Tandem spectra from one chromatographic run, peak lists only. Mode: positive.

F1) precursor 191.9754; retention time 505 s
90.915 : 9%
91.947 : 7%
98.950 : 7%
100.023 : 11%
105.964 : 17%
106.977 : 9%
107.933 : 11%
108.957 : 7%
110.980 : 9%
116.965 : 31%
118.036 : 7%
118.979 : 7%
121.077 : 12%
121.953 : 4%
123.965 : 100%
126.947 : 8%
128.948 : 4%
132.919 : 8%
132.960 : 9%
135.046 : 13%
136.962 : 12%
143.948 : 14%
145.964 : 5%
150.965 : 7%
164.998 : 9%
168.947 : 7%
180.895 : 8%

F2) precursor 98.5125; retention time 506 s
87.005 : 98%
90.948 : 11%
92.039 : 11%
93.009 : 14%
95.012 : 6%
96.010 : 100%
97.012 : 13%

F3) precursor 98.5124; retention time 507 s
74.998 : 11%
78.003 : 11%
84.003 : 24%
86.006 : 8%
87.004 : 100%
89.949 : 6%
90.947 : 79%
96.010 : 63%

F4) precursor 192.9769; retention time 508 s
82.080 : 12%
84.945 : 8%
85.945 : 7%
90.947 : 13%
91.964 : 10%
97.958 : 8%
105.964 : 5%
107.051 : 34%
108.962 : 8%
113.961 : 8%
115.955 : 7%
116.966 : 8%
118.959 : 7%
121.954 : 9%
123.966 : 100%
131.974 : 9%
132.957 : 14%
134.972 : 9%
135.046 : 26%
136.047 : 6%
136.952 : 15%
140.970 : 5%
146.984 : 8%
148.954 : 9%
167.024 : 8%
180.885 : 6%
186.932 : 5%
188.928 : 13%

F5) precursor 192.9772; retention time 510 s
74.974 : 9%
76.020 : 9%
86.988 : 4%
90.945 : 10%
107.050 : 16%
107.959 : 28%
108.956 : 13%
116.966 : 19%
120.959 : 21%
121.966 : 14%
123.966 : 100%
124.969 : 8%
128.987 : 9%
129.056 : 11%
132.975 : 14%
133.961 : 23%
134.057 : 15%
135.046 : 11%
145.966 : 15%
150.968 : 13%
154.965 : 13%
164.986 : 14%
169.960 : 13%
178.965 : 12%
184.955 : 9%
188.928 : 15%

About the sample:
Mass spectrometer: maXis
Study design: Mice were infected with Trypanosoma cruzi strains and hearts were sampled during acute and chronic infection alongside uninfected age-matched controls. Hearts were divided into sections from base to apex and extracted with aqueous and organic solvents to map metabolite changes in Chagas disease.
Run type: blank
Study: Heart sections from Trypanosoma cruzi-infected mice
